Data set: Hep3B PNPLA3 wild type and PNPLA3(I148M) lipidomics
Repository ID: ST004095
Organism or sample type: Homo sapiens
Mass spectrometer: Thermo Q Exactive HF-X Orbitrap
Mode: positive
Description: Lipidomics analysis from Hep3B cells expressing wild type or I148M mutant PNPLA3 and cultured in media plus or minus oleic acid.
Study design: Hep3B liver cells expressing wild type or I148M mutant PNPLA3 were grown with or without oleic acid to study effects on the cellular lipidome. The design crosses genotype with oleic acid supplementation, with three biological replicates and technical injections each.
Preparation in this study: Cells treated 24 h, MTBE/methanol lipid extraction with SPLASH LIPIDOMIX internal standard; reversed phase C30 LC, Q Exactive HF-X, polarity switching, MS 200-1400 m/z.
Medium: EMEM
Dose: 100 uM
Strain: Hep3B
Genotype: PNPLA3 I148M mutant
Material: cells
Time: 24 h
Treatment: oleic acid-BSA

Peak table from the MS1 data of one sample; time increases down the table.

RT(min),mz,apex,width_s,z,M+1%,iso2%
15.16,680.480,1.7e6,21,1,44,-
15.16,1254.022,1.1e6,7,1,84,54
15.16,367.320,9.9e5,7,-,-,-
15.16,671.560,6.1e5,5,-,-,-
15.16,946.720,5.9e5,4,-,-,-
15.17,663.453,3.3e6,36,1,50,14
15.17,604.601,1.7e6,7,-,-,-
15.17,676.587,8.8e5,6,-,-,-
15.19,688.587,4.9e6,7,1,47,10
15.19,718.646,1.6e6,78,-,-,-
15.19,600.468,1.2e6,292,-,-,-
15.19,723.510,9.7e5,13,1,56,-
15.19,341.123,8.4e5,7,-,-,-
15.19,337.469,8.2e5,7,-,-,-
15.19,527.434,8.0e5,78,-,-,-
15.19,703.540,5.6e5,278,-,-,-
15.20,644.494,1.1e6,257,-,-,-
15.20,689.521,7.2e5,11,-,-,-
15.20,1301.019,5.5e5,9,1,104,-
15.20,644.329,5.4e5,6,-,-,-
15.22,265.252,3.5e6,6,1,16,-
15.22,705.497,1.9e6,9,1,49,-
15.22,214.503,1.1e6,5,-,-,-
15.22,756.590,8.7e5,12,1,55,-
15.22,638.279,6.9e5,6,-,-,-
15.22,773.485,5.1e5,9,-,-,-
15.23,643.312,1.4e6,5,-,-,-
15.23,633.883,1.4e6,5,-,-,-
15.23,247.242,1.3e6,6,-,-,-
15.23,694.598,1.1e6,8,1,35,-
15.23,634.873,6.3e5,6,-,-,-
15.25,1280.039,2.2e6,8,1,91,43
15.25,704.557,1.1e6,7,1,59,-
15.25,214.499,1.0e6,14,-,-,-
15.26,1283.111,2.6e6,5,1,87,37
15.26,540.447,1.2e6,306,-,-,-
15.26,850.631,1.1e6,10,1,47,-
15.26,711.514,1.0e6,9,1,50,-
15.26,452.394,9.2e5,116,-,-,-
15.26,269.226,7.9e5,5,-,-,-
15.28,798.600,7.5e6,7,1,49,15
15.28,646.549,3.5e6,6,1,23,-
15.28,972.734,2.5e6,6,1,58,-
15.28,361.273,2.4e6,6,1,27,-
15.28,714.602,1.6e6,6,-,-,-
15.28,287.237,1.3e6,5,-,-,-
15.28,627.532,1.0e6,5,-,-,-
15.28,1001.905,6.6e5,7,-,-,-
15.28,619.566,6.2e5,7,-,-,-
15.29,1288.065,4.3e6,5,1,97,44
15.29,274.274,2.8e6,60,1,21,-
15.29,668.617,1.1e6,65,-,-,-
15.31,683.501,6.8e6,4,1,43,16
15.31,730.574,6.4e6,7,1,55,10
15.31,552.571,3.5e6,6,1,37,8
15.31,846.638,2.1e6,18,1,57,-
15.31,806.606,1.4e6,7,1,56,-
15.31,782.567,1.2e6,11,-,-,-
15.31,777.619,1.1e6,18,-,-,-
15.31,537.535,1.1e6,272,1,34,-
15.31,826.686,1.0e6,11,1,43,-
15.31,892.680,8.4e5,21,1,65,-
15.31,352.245,7.7e5,53,1,27,-
15.31,311.258,7.3e5,14,-,-,-
15.32,828.647,2.7e6,16,1,55,19
15.34,632.598,7.2e5,6,1,44,-
15.34,988.729,5.9e5,6,1,70,-
15.34,846.598,5.5e5,6,1,57,-
15.35,688.587,1.7e6,7,-,-,-
15.35,825.687,1.5e6,18,-,-,-
15.35,693.544,1.4e6,6,1,57,18
15.35,709.518,6.6e5,7,1,50,-
15.37,740.618,9.5e5,7,1,55,-
15.37,707.491,7.1e5,23,-,-,-
15.37,745.577,6.5e5,6,-,-,-
15.40,745.656,5.4e6,24,-,-,-
15.40,775.660,1.4e6,18,-,-,-
15.40,747.665,5.6e5,30,-,-,-
15.41,803.635,4.3e6,31,1,26,-
15.41,744.648,8.5e5,8,-,-,-
15.41,749.606,7.8e5,6,1,65,-
15.41,739.572,5.7e5,32,-,-,-
15.41,726.690,5.1e5,22,-,-,-
15.43,725.608,6.7e5,22,-,-,-
15.43,629.549,5.3e5,9,1,45,-
15.45,669.543,3.8e6,9,1,48,12
15.45,664.587,3.4e6,9,-,-,-
15.45,867.666,1.5e6,28,1,34,-
15.45,685.517,1.5e6,9,1,43,-
15.45,604.600,5.5e5,9,1,52,-
15.46,1156.769,7.2e5,7,1,60,41
15.46,1151.814,6.8e5,7,1,77,55
15.48,1134.787,2.8e6,7,1,70,48
15.48,946.719,7.9e5,7,1,57,-
15.48,802.572,6.3e5,7,1,51,29
15.49,620.597,4.0e6,7,1,41,6
15.49,642.579,3.6e6,8,1,48,10
15.49,602.587,3.5e6,8,1,42,-
15.49,866.663,2.6e6,29,-,-,-
15.49,810.599,1.9e6,32,1,57,-
